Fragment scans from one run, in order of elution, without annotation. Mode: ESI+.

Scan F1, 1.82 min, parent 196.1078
Mz 80.910 | height 133
Mz 113.919 | height 114
Mz 121.887 | height 45
Mz 123.845 | height 51
Mz 127.993 | height 76
Mz 135.920 | height 48
Mz 138.016 | height 122
Mz 139.944 | height 223
Mz 141.033 | height 54
Mz 151.958 | height 78
Mz 152.908 | height 64
Mz 153.995 | height 68
Mz 163.912 | height 159
Mz 164.993 | height 70
Mz 165.920 | height 642
Mz 170.089 | height 88
Mz 179.966 | height 999
Mz 180.805 | height 449

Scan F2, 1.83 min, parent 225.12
Mz 121.000 | height 76
Mz 124.966 | height 135
Mz 135.956 | height 91
Mz 153.881 | height 75
Mz 163.019 | height 51
Mz 164.956 | height 191
Mz 165.945 | height 420
Mz 167.148 | height 55
Mz 179.060 | height 117
Mz 180.014 | height 52
Mz 181.011 | height 113
Mz 182.100 | height 90
Mz 182.918 | height 63
Mz 195.038 | height 63
Mz 195.950 | height 168
Mz 196.997 | height 100
Mz 206.937 | height 999
Mz 207.955 | height 219

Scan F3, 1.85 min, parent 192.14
Mz 97.937 | height 37
Mz 115.926 | height 74
Mz 131.932 | height 130
Mz 132.952 | height 337
Mz 155.965 | height 128
Mz 163.911 | height 38
Mz 173.995 | height 999
Mz 174.846 | height 33

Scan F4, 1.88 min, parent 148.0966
Mz 76.923 | height 185
Mz 86.047 | height 52
Mz 88.012 | height 101
Mz 88.977 | height 125
Mz 90.910 | height 123
Mz 95.964 | height 55
Mz 100.038 | height 36
Mz 104.880 | height 41
Mz 107.978 | height 142
Mz 110.049 | height 55
Mz 116.959 | height 47
Mz 117.954 | height 58
Mz 118.864 | height 55
Mz 122.127 | height 147
Mz 131.922 | height 472
Mz 132.978 | height 999
Mz 135.110 | height 48
Mz 139.957 | height 64

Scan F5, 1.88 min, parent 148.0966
Mz 62.952 | height 160
Mz 122.060 | height 999
Mz 126.827 | height 203
Mz 133.051 | height 207

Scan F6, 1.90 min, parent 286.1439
Mz 154.989 | height 95
Mz 169.052 | height 128
Mz 172.901 | height 176
Mz 182.929 | height 201
Mz 184.922 | height 119
Mz 192.986 | height 105
Mz 198.970 | height 75
Mz 200.912 | height 890
Mz 209.067 | height 112
Mz 211.033 | height 344
Mz 218.888 | height 72
Mz 227.025 | height 69
Mz 229.006 | height 280
Mz 237.100 | height 84
Mz 239.080 | height 64
Mz 241.068 | height 76
Mz 267.922 | height 999
Mz 269.012 | height 363

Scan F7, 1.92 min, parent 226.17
Mz 114.958 | height 33
Mz 141.904 | height 105
Mz 153.873 | height 43
Mz 161.988 | height 38
Mz 166.044 | height 44
Mz 166.994 | height 52
Mz 167.990 | height 47
Mz 169.920 | height 936
Mz 179.829 | height 389
Mz 180.937 | height 58
Mz 183.958 | height 707
Mz 190.887 | height 39
Mz 194.054 | height 88
Mz 197.982 | height 36
Mz 207.975 | height 999
Mz 208.877 | height 286

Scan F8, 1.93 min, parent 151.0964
Mz 80.921 | height 30
Mz 94.967 | height 35
Mz 110.948 | height 47
Mz 111.874 | height 35
Mz 123.036 | height 67
Mz 124.993 | height 482
Mz 134.876 | height 999
Mz 135.914 | height 340

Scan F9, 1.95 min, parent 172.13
Mz 58.006 | height 34
Mz 86.000 | height 55
Mz 88.905 | height 87
Mz 89.909 | height 68
Mz 96.900 | height 255
Mz 97.867 | height 66
Mz 112.843 | height 138
Mz 114.026 | height 34
Mz 115.902 | height 42
Mz 123.028 | height 30
Mz 125.969 | height 248
Mz 127.890 | height 182
Mz 136.081 | height 47
Mz 139.952 | height 218
Mz 144.076 | height 50
Mz 153.908 | height 999
Mz 154.946 | height 451

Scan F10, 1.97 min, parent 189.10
Mz 85.933 | height 219
Mz 88.042 | height 163
Mz 88.885 | height 69
Mz 94.075 | height 122
Mz 105.981 | height 635
Mz 106.986 | height 391
Mz 124.936 | height 98
Mz 129.941 | height 188
Mz 130.886 | height 83
Mz 131.965 | height 216
Mz 143.875 | height 999
Mz 146.910 | height 85
Mz 156.987 | height 104
Mz 158.018 | height 88
Mz 160.016 | height 90
Mz 161.099 | height 294
Mz 170.921 | height 818
Mz 171.944 | height 399

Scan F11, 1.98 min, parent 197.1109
Mz 138.001 | height 71
Mz 138.998 | height 52
Mz 140.052 | height 66
Mz 140.965 | height 101
Mz 141.951 | height 50
Mz 150.842 | height 53
Mz 153.035 | height 68
Mz 162.916 | height 58
Mz 163.977 | height 50
Mz 166.840 | height 125
Mz 170.930 | height 999
Mz 180.931 | height 900
Mz 181.910 | height 211

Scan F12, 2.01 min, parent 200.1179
Mz 79.957 | height 332
Mz 120.880 | height 884
Mz 125.975 | height 53
Mz 128.050 | height 37
Mz 129.905 | height 212
Mz 138.912 | height 32
Mz 140.065 | height 97
Mz 141.858 | height 47
Mz 153.871 | height 123
Mz 155.054 | height 50
Mz 155.984 | height 55
Mz 158.972 | height 83
Mz 165.130 | height 35
Mz 167.941 | height 199
Mz 170.938 | height 82
Mz 171.930 | height 398
Mz 181.955 | height 999
Mz 182.852 | height 267

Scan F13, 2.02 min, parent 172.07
Mz 80.944 | height 38
Mz 85.977 | height 70
Mz 89.037 | height 61
Mz 90.005 | height 57
Mz 96.960 | height 164
Mz 97.945 | height 38
Mz 112.012 | height 56
Mz 114.028 | height 69
Mz 125.909 | height 262
Mz 127.860 | height 209
Mz 129.978 | height 54
Mz 135.999 | height 64
Mz 139.918 | height 197
Mz 143.966 | height 56
Mz 153.889 | height 999
Mz 154.920 | height 439
Mz 156.880 | height 137

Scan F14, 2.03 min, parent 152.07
Mz 70.070 | height 52
Mz 80.961 | height 62
Mz 91.014 | height 71
Mz 95.918 | height 76
Mz 103.895 | height 360
Mz 108.865 | height 69
Mz 109.862 | height 162
Mz 110.914 | height 480
Mz 124.034 | height 244
Mz 133.935 | height 477
Mz 134.894 | height 999

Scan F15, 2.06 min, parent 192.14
Mz 58.024 | height 40
Mz 97.926 | height 34
Mz 115.933 | height 32
Mz 132.912 | height 348
Mz 156.013 | height 140
Mz 173.955 | height 999
Mz 174.847 | height 53

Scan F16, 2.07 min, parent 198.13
Mz 114.008 | height 44
Mz 123.985 | height 58
Mz 127.944 | height 45
Mz 133.967 | height 42
Mz 136.899 | height 36
Mz 137.949 | height 193
Mz 139.971 | height 291
Mz 149.891 | height 90
Mz 151.910 | height 94
Mz 154.033 | height 34
Mz 155.938 | height 34
Mz 161.953 | height 35
Mz 166.056 | height 68
Mz 169.905 | height 147
Mz 179.981 | height 999
Mz 180.935 | height 236

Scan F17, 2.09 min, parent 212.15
Mz 124.937 | height 34
Mz 125.976 | height 41
Mz 126.988 | height 48
Mz 151.917 | height 78
Mz 152.932 | height 34
Mz 165.912 | height 111
Mz 168.050 | height 31
Mz 168.956 | height 48
Mz 169.955 | height 462
Mz 175.902 | height 87
Mz 179.862 | height 62
Mz 184.029 | height 90
Mz 193.985 | height 999
Mz 195.066 | height 161
Mz 197.011 | height 33

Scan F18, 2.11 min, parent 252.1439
Mz 88.023 | height 115
Mz 135.959 | height 56
Mz 163.006 | height 157
Mz 166.056 | height 62
Mz 190.068 | height 86
Mz 190.889 | height 87
Mz 192.003 | height 99
Mz 192.924 | height 426
Mz 194.050 | height 123
Mz 206.092 | height 163
Mz 207.000 | height 56
Mz 208.041 | height 97
Mz 209.069 | height 220
Mz 216.066 | height 85
Mz 219.953 | height 132
Mz 224.058 | height 200
Mz 234.029 | height 999
Mz 234.918 | height 312

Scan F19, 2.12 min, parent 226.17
Mz 138.916 | height 111
Mz 141.927 | height 147
Mz 154.017 | height 82
Mz 155.921 | height 575
Mz 164.973 | height 43
Mz 165.920 | height 83
Mz 168.025 | height 32
Mz 169.956 | height 786
Mz 179.874 | height 251
Mz 183.023 | height 51
Mz 183.987 | height 611
Mz 190.069 | height 72
Mz 193.942 | height 38
Mz 198.004 | height 43
Mz 207.958 | height 999
Mz 208.926 | height 275

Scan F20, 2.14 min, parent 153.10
Mz 70.092 | height 33
Mz 83.946 | height 131
Mz 110.889 | height 125
Mz 121.020 | height 392
Mz 122.062 | height 49
Mz 124.924 | height 293
Mz 134.825 | height 999
Mz 136.011 | height 391
Mz 137.876 | height 60

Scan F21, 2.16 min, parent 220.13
Mz 71.992 | height 223
Mz 100.054 | height 72
Mz 124.036 | height 52
Mz 132.966 | height 228
Mz 135.060 | height 55
Mz 147.977 | height 69
Mz 148.883 | height 46
Mz 159.928 | height 92
Mz 162.079 | height 168
Mz 174.019 | height 171
Mz 174.987 | height 103
Mz 175.972 | height 169
Mz 177.047 | height 81
Mz 189.963 | height 54
Mz 192.025 | height 97
Mz 201.966 | height 999
Mz 202.998 | height 186
Mz 205.022 | height 43

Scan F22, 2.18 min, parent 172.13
Mz 71.913 | height 33
Mz 85.876 | height 83
Mz 88.901 | height 74
Mz 89.877 | height 37
Mz 97.106 | height 33
Mz 97.895 | height 40
Mz 109.931 | height 37
Mz 111.857 | height 72
Mz 112.884 | height 86
Mz 113.968 | height 34
Mz 125.968 | height 373
Mz 126.996 | height 38
Mz 127.829 | height 273
Mz 129.965 | height 76
Mz 139.851 | height 62
Mz 143.843 | height 45
Mz 153.901 | height 999
Mz 154.931 | height 287

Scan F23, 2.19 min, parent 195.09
Mz 88.962 | height 99
Mz 90.879 | height 75
Mz 91.998 | height 139
Mz 95.885 | height 999
Mz 99.883 | height 45
Mz 102.017 | height 37
Mz 132.924 | height 79
Mz 135.830 | height 53
Mz 136.872 | height 36
Mz 137.846 | height 230
Mz 148.917 | height 139
Mz 149.920 | height 103
Mz 151.039 | height 59
Mz 151.940 | height 60
Mz 153.027 | height 71
Mz 167.017 | height 59
Mz 176.859 | height 642
Mz 177.934 | height 606

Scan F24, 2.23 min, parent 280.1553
Mz 163.907 | height 70
Mz 180.004 | height 49
Mz 190.085 | height 83
Mz 192.975 | height 207
Mz 194.080 | height 141
Mz 204.053 | height 93
Mz 211.906 | height 208
Mz 217.946 | height 128
Mz 220.048 | height 236
Mz 222.149 | height 57
Mz 233.965 | height 123
Mz 236.003 | height 183
Mz 244.063 | height 56
Mz 248.042 | height 597
Mz 251.091 | height 164
Mz 252.027 | height 59
Mz 261.940 | height 999
Mz 262.945 | height 292

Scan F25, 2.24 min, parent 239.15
Mz 71.885 | height 72
Mz 122.916 | height 112
Mz 138.902 | height 72
Mz 153.032 | height 87
Mz 165.917 | height 128
Mz 170.960 | height 77
Mz 176.972 | height 87
Mz 179.100 | height 114
Mz 179.997 | height 96
Mz 181.958 | height 836
Mz 192.984 | height 99
Mz 194.051 | height 62
Mz 195.044 | height 343
Mz 203.051 | height 69
Mz 206.990 | height 203
Mz 211.019 | height 90
Mz 220.911 | height 999
Mz 221.898 | height 163

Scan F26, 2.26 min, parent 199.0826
Mz 120.835 | height 37
Mz 162.978 | height 175
Mz 167.043 | height 42
Mz 170.929 | height 999
Mz 180.951 | height 429

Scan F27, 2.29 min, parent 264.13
Mz 100.030 | height 116
Mz 149.891 | height 61
Mz 174.974 | height 59
Mz 176.002 | height 53
Mz 189.198 | height 60
Mz 192.939 | height 67
Mz 199.193 | height 45
Mz 202.101 | height 64
Mz 203.965 | height 82
Mz 217.933 | height 116
Mz 218.916 | height 263
Mz 220.005 | height 137
Mz 222.033 | height 150
Mz 228.997 | height 49
Mz 234.066 | height 66
Mz 236.039 | height 54
Mz 245.991 | height 999
Mz 246.909 | height 185

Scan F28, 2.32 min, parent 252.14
Mz 90.876 | height 395
Mz 102.058 | height 59
Mz 135.901 | height 150
Mz 141.878 | height 244
Mz 143.993 | height 119
Mz 159.927 | height 185
Mz 163.028 | height 133
Mz 192.001 | height 139
Mz 192.892 | height 60
Mz 193.959 | height 78
Mz 206.094 | height 86
Mz 208.088 | height 76
Mz 208.963 | height 52
Mz 215.933 | height 96
Mz 219.958 | height 346
Mz 223.890 | height 52
Mz 233.992 | height 999
Mz 234.941 | height 256

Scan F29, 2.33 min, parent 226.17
Mz 100.858 | height 123
Mz 101.930 | height 152
Mz 141.872 | height 194
Mz 145.995 | height 91
Mz 152.049 | height 107
Mz 162.882 | height 194
Mz 163.912 | height 615
Mz 165.016 | height 106
Mz 166.846 | height 188
Mz 169.962 | height 999
Mz 179.886 | height 240
Mz 181.992 | height 101
Mz 182.857 | height 76
Mz 183.923 | height 780
Mz 189.974 | height 63
Mz 197.988 | height 102
Mz 207.976 | height 967
Mz 208.969 | height 206

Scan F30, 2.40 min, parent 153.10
Mz 83.899 | height 183
Mz 95.001 | height 41
Mz 95.969 | height 42
Mz 105.020 | height 52
Mz 107.867 | height 34
Mz 109.847 | height 93
Mz 110.916 | height 187
Mz 120.981 | height 97
Mz 123.993 | height 50
Mz 124.931 | height 179
Mz 134.863 | height 514
Mz 135.912 | height 999

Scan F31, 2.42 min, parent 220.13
Mz 90.880 | height 999
Mz 109.985 | height 31
Mz 123.932 | height 85
Mz 127.927 | height 440
Mz 132.960 | height 49
Mz 133.966 | height 45
Mz 148.014 | height 47
Mz 149.967 | height 40
Mz 161.047 | height 34
Mz 173.990 | height 353
Mz 174.872 | height 48
Mz 175.922 | height 91
Mz 176.922 | height 41
Mz 187.912 | height 315
Mz 190.028 | height 39
Mz 191.963 | height 132
Mz 201.972 | height 585
Mz 202.884 | height 79

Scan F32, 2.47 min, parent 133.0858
Mz 61.000 | height 349
Mz 70.949 | height 999
Mz 73.000 | height 305
Mz 89.883 | height 724
Mz 92.960 | height 799

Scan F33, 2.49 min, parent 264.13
Mz 114.909 | height 175
Mz 149.901 | height 83
Mz 158.032 | height 94
Mz 165.007 | height 77
Mz 168.908 | height 667
Mz 177.987 | height 102
Mz 178.947 | height 88
Mz 202.054 | height 96
Mz 204.039 | height 83
Mz 217.987 | height 352
Mz 219.038 | height 157
Mz 219.921 | height 76
Mz 222.096 | height 148
Mz 231.938 | height 78
Mz 234.193 | height 98
Mz 236.049 | height 81
Mz 245.941 | height 999
Mz 246.960 | height 179

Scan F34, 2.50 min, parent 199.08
Mz 120.955 | height 32
Mz 141.935 | height 999
Mz 162.959 | height 144
Mz 166.853 | height 39
Mz 170.921 | height 99
Mz 180.943 | height 406

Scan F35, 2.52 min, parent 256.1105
Mz 87.865 | height 379
Mz 138.947 | height 229
Mz 166.931 | height 999
Mz 192.129 | height 31
Mz 195.870 | height 33
Mz 197.050 | height 32
Mz 208.086 | height 36
Mz 210.026 | height 61
Mz 212.134 | height 50
Mz 219.999 | height 80
Mz 220.902 | height 30
Mz 223.916 | height 68
Mz 224.932 | height 44
Mz 225.967 | height 47
Mz 228.015 | height 40
Mz 237.950 | height 835
Mz 238.917 | height 258

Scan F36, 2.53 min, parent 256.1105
Mz 88.076 | height 70
Mz 118.041 | height 119
Mz 133.077 | height 39
Mz 134.078 | height 55
Mz 139.031 | height 999
Mz 167.026 | height 677
Mz 256.111 | height 111

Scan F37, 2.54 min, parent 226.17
Mz 116.006 | height 65
Mz 124.928 | height 72
Mz 125.892 | height 72
Mz 139.823 | height 112
Mz 141.858 | height 77
Mz 148.984 | height 178
Mz 164.859 | height 49
Mz 166.002 | height 55
Mz 166.898 | height 269
Mz 169.957 | height 748
Mz 179.986 | height 195
Mz 180.974 | height 72
Mz 182.948 | height 135
Mz 183.956 | height 608
Mz 189.954 | height 82
Mz 198.077 | height 82
Mz 207.943 | height 999
Mz 208.923 | height 150

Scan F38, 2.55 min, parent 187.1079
Mz 100.913 | height 34
Mz 114.878 | height 43
Mz 123.986 | height 51
Mz 124.997 | height 274
Mz 128.951 | height 48
Mz 129.985 | height 57
Mz 130.859 | height 48
Mz 142.955 | height 45
Mz 144.042 | height 184
Mz 144.988 | height 108
Mz 145.967 | height 123
Mz 146.991 | height 37
Mz 156.989 | height 92
Mz 157.903 | height 89
Mz 160.044 | height 39
Mz 161.043 | height 140
Mz 170.955 | height 999
Mz 171.870 | height 344

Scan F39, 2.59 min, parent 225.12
Mz 100.951 | height 43
Mz 106.908 | height 50
Mz 124.920 | height 999
Mz 138.957 | height 47
Mz 150.824 | height 36
Mz 163.028 | height 50
Mz 164.976 | height 160
Mz 165.932 | height 32
Mz 178.920 | height 582
Mz 179.973 | height 75
Mz 181.099 | height 70
Mz 182.079 | height 48
Mz 182.962 | height 50
Mz 193.023 | height 58
Mz 197.044 | height 140
Mz 206.999 | height 859
Mz 208.030 | height 161

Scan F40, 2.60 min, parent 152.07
Mz 56.996 | height 47
Mz 90.921 | height 41
Mz 95.860 | height 999
Mz 121.995 | height 36
Mz 123.998 | height 63
Mz 133.926 | height 126
Mz 134.882 | height 627

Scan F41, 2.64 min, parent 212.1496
Mz 121.998 | height 39
Mz 135.849 | height 60
Mz 165.932 | height 63
Mz 169.928 | height 180
Mz 179.885 | height 50
Mz 193.951 | height 437
Mz 194.969 | height 999

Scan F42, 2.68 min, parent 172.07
Mz 127.889 | height 999
Mz 139.825 | height 61
Mz 153.932 | height 190
Mz 154.871 | height 101

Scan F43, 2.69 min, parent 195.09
Mz 88.888 | height 999
Mz 90.931 | height 106
Mz 91.875 | height 140
Mz 101.859 | height 80
Mz 102.881 | height 46
Mz 106.902 | height 104
Mz 132.897 | height 921
Mz 137.901 | height 151
Mz 150.906 | height 232
Mz 166.914 | height 36
Mz 176.905 | height 557
Mz 177.945 | height 34

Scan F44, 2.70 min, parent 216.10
Mz 120.913 | height 999
Mz 170.015 | height 80
Mz 173.975 | height 34
Mz 183.986 | height 48
Mz 184.907 | height 72
Mz 197.962 | height 244
Mz 198.871 | height 190

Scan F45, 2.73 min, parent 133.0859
Mz 58.994 | height 268
Mz 72.999 | height 325
Mz 87.083 | height 47
Mz 89.878 | height 427
Mz 107.083 | height 62
Mz 117.046 | height 999

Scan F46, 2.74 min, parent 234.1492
Mz 71.906 | height 291
Mz 99.953 | height 154
Mz 118.907 | height 100
Mz 132.895 | height 79
Mz 146.941 | height 999
Mz 174.911 | height 61
Mz 187.972 | height 90
Mz 190.024 | height 44
Mz 193.091 | height 37
Mz 198.977 | height 38
Mz 204.020 | height 55
Mz 205.955 | height 33
Mz 215.951 | height 424
Mz 216.933 | height 198

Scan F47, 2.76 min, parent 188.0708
Mz 71.946 | height 41
Mz 87.954 | height 58
Mz 106.018 | height 53
Mz 113.971 | height 68
Mz 114.974 | height 41
Mz 122.933 | height 170
Mz 125.977 | height 83
Mz 127.996 | height 176
Mz 131.047 | height 43
Mz 141.859 | height 137
Mz 145.949 | height 187
Mz 152.073 | height 107
Mz 152.965 | height 39
Mz 155.943 | height 114
Mz 160.016 | height 185
Mz 160.940 | height 163
Mz 170.000 | height 999
Mz 170.864 | height 334

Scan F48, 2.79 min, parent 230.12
Mz 68.903 | height 41
Mz 72.047 | height 42
Mz 83.033 | height 40
Mz 86.005 | height 46
Mz 104.978 | height 40
Mz 141.010 | height 76
Mz 144.965 | height 44
Mz 177.781 | height 59
Mz 184.191 | height 282
Mz 186.090 | height 62
Mz 215.094 | height 999
Mz 230.118 | height 746

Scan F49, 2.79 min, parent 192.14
Mz 116.028 | height 35
Mz 147.899 | height 95
Mz 156.014 | height 129
Mz 173.983 | height 999
Mz 174.932 | height 109
Mz 176.907 | height 51

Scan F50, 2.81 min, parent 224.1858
Mz 80.877 | height 290
Mz 125.882 | height 109
Mz 139.892 | height 928
Mz 141.951 | height 139
Mz 143.984 | height 215
Mz 165.991 | height 107
Mz 166.873 | height 50
Mz 169.977 | height 880
Mz 179.978 | height 141
Mz 180.953 | height 45
Mz 182.967 | height 190
Mz 183.975 | height 869
Mz 189.986 | height 96
Mz 193.957 | height 80
Mz 195.067 | height 54
Mz 198.086 | height 88
Mz 207.977 | height 999
Mz 208.952 | height 494

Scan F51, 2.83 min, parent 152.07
Mz 90.900 | height 217
Mz 110.012 | height 39
Mz 116.942 | height 32
Mz 133.939 | height 419
Mz 134.913 | height 999

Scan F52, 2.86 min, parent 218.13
Mz 70.952 | height 122
Mz 143.938 | height 58
Mz 146.051 | height 46
Mz 147.919 | height 388
Mz 158.998 | height 54
Mz 162.054 | height 73
Mz 172.044 | height 161
Mz 172.976 | height 43
Mz 173.949 | height 634
Mz 175.089 | height 50
Mz 175.860 | height 95
Mz 182.043 | height 44
Mz 182.871 | height 79
Mz 185.964 | height 125
Mz 187.077 | height 75
Mz 190.057 | height 117
Mz 199.972 | height 955
Mz 200.945 | height 999

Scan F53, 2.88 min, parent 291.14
Mz 162.038 | height 79
Mz 191.053 | height 101
Mz 193.946 | height 61
Mz 204.967 | height 195
Mz 218.986 | height 107
Mz 228.870 | height 73
Mz 230.065 | height 94
Mz 231.039 | height 213
Mz 233.035 | height 106
Mz 245.101 | height 196
Mz 246.014 | height 69
Mz 247.142 | height 229
Mz 255.073 | height 67
Mz 259.053 | height 159
Mz 263.127 | height 181
Mz 272.992 | height 999
Mz 274.004 | height 236
Mz 276.062 | height 454

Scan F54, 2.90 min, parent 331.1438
Mz 123.916 | height 205
Mz 175.898 | height 156
Mz 224.042 | height 55
Mz 269.873 | height 999
Mz 313.068 | height 134
Mz 313.935 | height 36

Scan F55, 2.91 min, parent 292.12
Mz 178.921 | height 42
Mz 183.027 | height 179
Mz 187.953 | height 33
Mz 202.980 | height 35
Mz 206.061 | height 59
Mz 215.075 | height 144
Mz 231.956 | height 46
Mz 238.853 | height 65
Mz 242.053 | height 134
Mz 246.005 | height 85
Mz 248.110 | height 44
Mz 256.068 | height 77
Mz 256.882 | height 62
Mz 260.044 | height 44
Mz 263.935 | height 43
Mz 274.005 | height 999
Mz 274.860 | height 290
Mz 277.057 | height 45

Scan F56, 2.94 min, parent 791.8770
Mz 156.083 | height 30
Mz 175.850 | height 33
Mz 269.153 | height 45
Mz 284.858 | height 30
Mz 348.118 | height 32
Mz 367.385 | height 30
Mz 422.357 | height 32
Mz 558.886 | height 84
Mz 572.903 | height 164
Mz 579.282 | height 32
Mz 598.429 | height 31
Mz 607.534 | height 35
Mz 686.802 | height 108
Mz 700.806 | height 78
Mz 712.408 | height 33
Mz 715.008 | height 37
Mz 773.867 | height 153
Mz 791.878 | height 999

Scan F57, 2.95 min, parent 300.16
Mz 160.898 | height 84
Mz 164.940 | height 66
Mz 174.973 | height 84
Mz 182.940 | height 279
Mz 186.923 | height 119
Mz 192.892 | height 105
Mz 198.885 | height 128
Mz 208.968 | height 65
Mz 214.922 | height 999
Mz 221.040 | height 56
Mz 222.966 | height 47
Mz 224.917 | height 313
Mz 241.016 | height 82
Mz 242.928 | height 417
Mz 253.001 | height 75
Mz 268.974 | height 268
Mz 282.017 | height 642
Mz 283.080 | height 271

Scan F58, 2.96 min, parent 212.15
Mz 80.985 | height 37
Mz 126.112 | height 73
Mz 139.927 | height 40
Mz 140.956 | height 41
Mz 150.997 | height 32
Mz 152.132 | height 65
Mz 152.862 | height 43
Mz 155.952 | height 39
Mz 165.892 | height 221
Mz 167.984 | height 58
Mz 169.992 | height 589
Mz 175.964 | height 41
Mz 180.060 | height 145
Mz 183.927 | height 87
Mz 193.906 | height 999
Mz 194.921 | height 315

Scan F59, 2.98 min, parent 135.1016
Mz 98.966 | height 66
Mz 106.873 | height 263
Mz 116.936 | height 999

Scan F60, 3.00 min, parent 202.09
Mz 76.964 | height 46
Mz 119.111 | height 61
Mz 121.133 | height 58
Mz 156.081 | height 999
Mz 156.929 | height 54
Mz 160.071 | height 53
Mz 184.075 | height 350
Mz 202.088 | height 111

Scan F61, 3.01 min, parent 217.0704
Mz 132.907 | height 362
Mz 136.983 | height 131
Mz 159.009 | height 91
Mz 159.897 | height 101
Mz 161.914 | height 86
Mz 164.944 | height 58
Mz 172.969 | height 280
Mz 173.941 | height 69
Mz 174.986 | height 127
Mz 175.984 | height 168
Mz 176.957 | height 189
Mz 187.962 | height 324
Mz 189.904 | height 121
Mz 191.023 | height 165
Mz 200.912 | height 999
Mz 201.873 | height 270
Mz 202.886 | height 155
Mz 204.011 | height 91

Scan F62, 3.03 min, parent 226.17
Mz 125.828 | height 85
Mz 135.986 | height 210
Mz 142.007 | height 117
Mz 149.870 | height 82
Mz 151.837 | height 48
Mz 154.015 | height 55
Mz 166.012 | height 122
Mz 169.956 | height 661
Mz 179.933 | height 207
Mz 181.958 | height 62
Mz 182.925 | height 835
Mz 183.954 | height 531
Mz 189.909 | height 80
Mz 194.055 | height 82
Mz 196.970 | height 215
Mz 197.888 | height 84
Mz 207.905 | height 999
Mz 208.961 | height 374

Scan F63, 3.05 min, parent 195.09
Mz 69.967 | height 141
Mz 88.888 | height 202
Mz 111.937 | height 61
Mz 130.968 | height 82
Mz 132.936 | height 147
Mz 135.066 | height 126
Mz 135.968 | height 122
Mz 137.937 | height 292
Mz 148.922 | height 117
Mz 150.011 | height 51
Mz 150.920 | height 52
Mz 152.973 | height 117
Mz 162.993 | height 59
Mz 163.926 | height 126
Mz 164.907 | height 72
Mz 166.901 | height 108
Mz 176.901 | height 999
Mz 177.948 | height 170

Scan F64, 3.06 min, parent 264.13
Mz 125.985 | height 82
Mz 150.018 | height 428
Mz 164.050 | height 63
Mz 177.900 | height 95
Mz 184.013 | height 57
Mz 190.812 | height 68
Mz 192.022 | height 63
Mz 193.907 | height 80
Mz 201.881 | height 68
Mz 203.869 | height 65
Mz 206.012 | height 79
Mz 217.967 | height 268
Mz 219.898 | height 95
Mz 221.962 | height 105
Mz 231.965 | height 57
Mz 235.918 | height 83
Mz 245.980 | height 999
Mz 246.917 | height 168

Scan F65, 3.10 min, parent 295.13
Mz 169.042 | height 99
Mz 181.996 | height 171
Mz 196.901 | height 34
Mz 216.997 | height 45
Mz 233.125 | height 67
Mz 234.048 | height 76
Mz 234.925 | height 999
Mz 235.878 | height 32
Mz 248.972 | height 127
Mz 250.179 | height 55
Mz 250.933 | height 69
Mz 259.021 | height 75
Mz 263.035 | height 42
Mz 267.017 | height 53
Mz 276.990 | height 614
Mz 278.047 | height 108

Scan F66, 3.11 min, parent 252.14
Mz 90.001 | height 58
Mz 101.997 | height 62
Mz 106.922 | height 191
Mz 117.976 | height 600
Mz 134.958 | height 445
Mz 142.988 | height 59
Mz 151.894 | height 86
Mz 162.944 | height 556
Mz 179.967 | height 56
Mz 190.024 | height 72
Mz 192.039 | height 93
Mz 206.006 | height 130
Mz 207.004 | height 62
Mz 208.099 | height 122
Mz 220.155 | height 78
Mz 224.081 | height 92
Mz 233.981 | height 999
Mz 234.925 | height 230

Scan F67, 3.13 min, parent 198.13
Mz 125.857 | height 414
Mz 137.961 | height 31
Mz 140.066 | height 122
Mz 149.929 | height 48
Mz 152.028 | height 55
Mz 161.968 | height 106
Mz 165.910 | height 43
Mz 170.022 | height 77
Mz 179.900 | height 999
Mz 180.913 | height 176

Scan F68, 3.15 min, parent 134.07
Mz 71.917 | height 49
Mz 86.083 | height 37
Mz 89.883 | height 112
Mz 101.946 | height 299
Mz 106.003 | height 199
Mz 115.984 | height 999

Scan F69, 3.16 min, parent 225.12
Mz 99.935 | height 52
Mz 124.942 | height 185
Mz 125.904 | height 41
Mz 153.144 | height 47
Mz 162.941 | height 88
Mz 164.920 | height 76
Mz 167.843 | height 36
Mz 168.944 | height 993
Mz 176.935 | height 56
Mz 178.941 | height 175
Mz 180.126 | height 39
Mz 181.895 | height 39
Mz 182.930 | height 71
Mz 189.031 | height 105
Mz 192.985 | height 67
Mz 197.074 | height 236
Mz 206.959 | height 999
Mz 208.015 | height 201

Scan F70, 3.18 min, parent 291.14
Mz 191.183 | height 46
Mz 205.131 | height 69
Mz 219.006 | height 60
Mz 228.865 | height 45
Mz 230.072 | height 42
Mz 231.048 | height 142
Mz 232.070 | height 78
Mz 234.946 | height 47
Mz 245.022 | height 118
Mz 247.006 | height 159
Mz 248.043 | height 63
Mz 249.094 | height 85
Mz 255.052 | height 56
Mz 259.032 | height 132
Mz 263.034 | height 43
Mz 264.020 | height 49
Mz 272.970 | height 999
Mz 274.031 | height 256

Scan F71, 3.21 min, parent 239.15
Mz 71.894 | height 81
Mz 88.882 | height 382
Mz 132.846 | height 924
Mz 139.033 | height 47
Mz 150.829 | height 93
Mz 166.060 | height 49
Mz 176.892 | height 265
Mz 178.999 | height 57
Mz 180.076 | height 106
Mz 182.027 | height 507
Mz 193.049 | height 121
Mz 193.913 | height 82
Mz 195.011 | height 387
Mz 202.967 | height 64
Mz 206.909 | height 124
Mz 210.966 | height 78
Mz 220.957 | height 999
Mz 221.935 | height 393

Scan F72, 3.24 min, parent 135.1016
Mz 72.851 | height 586
Mz 88.833 | height 999
Mz 116.918 | height 599

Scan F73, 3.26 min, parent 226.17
Mz 126.004 | height 68
Mz 136.038 | height 44
Mz 140.989 | height 43
Mz 141.857 | height 120
Mz 152.019 | height 42
Mz 153.874 | height 62
Mz 165.962 | height 43
Mz 169.023 | height 39
Mz 169.914 | height 925
Mz 179.929 | height 297
Mz 180.974 | height 75
Mz 182.039 | height 60
Mz 183.962 | height 753
Mz 189.820 | height 128
Mz 194.016 | height 70
Mz 197.988 | height 77
Mz 207.945 | height 999
Mz 208.932 | height 433

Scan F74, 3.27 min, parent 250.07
Mz 85.994 | height 54
Mz 107.878 | height 130
Mz 155.866 | height 999
Mz 156.830 | height 115
Mz 160.994 | height 49
Mz 164.910 | height 55
Mz 183.959 | height 652
Mz 187.971 | height 51
Mz 190.003 | height 47
Mz 190.979 | height 38
Mz 192.034 | height 43
Mz 203.887 | height 115
Mz 205.171 | height 30
Mz 205.999 | height 80
Mz 217.981 | height 37
Mz 222.032 | height 77
Mz 231.901 | height 674
Mz 232.948 | height 143

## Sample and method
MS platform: LTQ Orbitrap XL
Study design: Non-target screening of polar organic contaminants in Swiss wastewater effluent using high resolution MS/MS.
Preparation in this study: LC-HRMS/MS on LTQ Orbitrap XL, positive electrospray ionization mode.
Material: wastewater effluent
Method: positive mode, LTQ Orbitrap XL
Dataset: Characterising Swiss Wastewater with HR-MS/MS 2014
Accession: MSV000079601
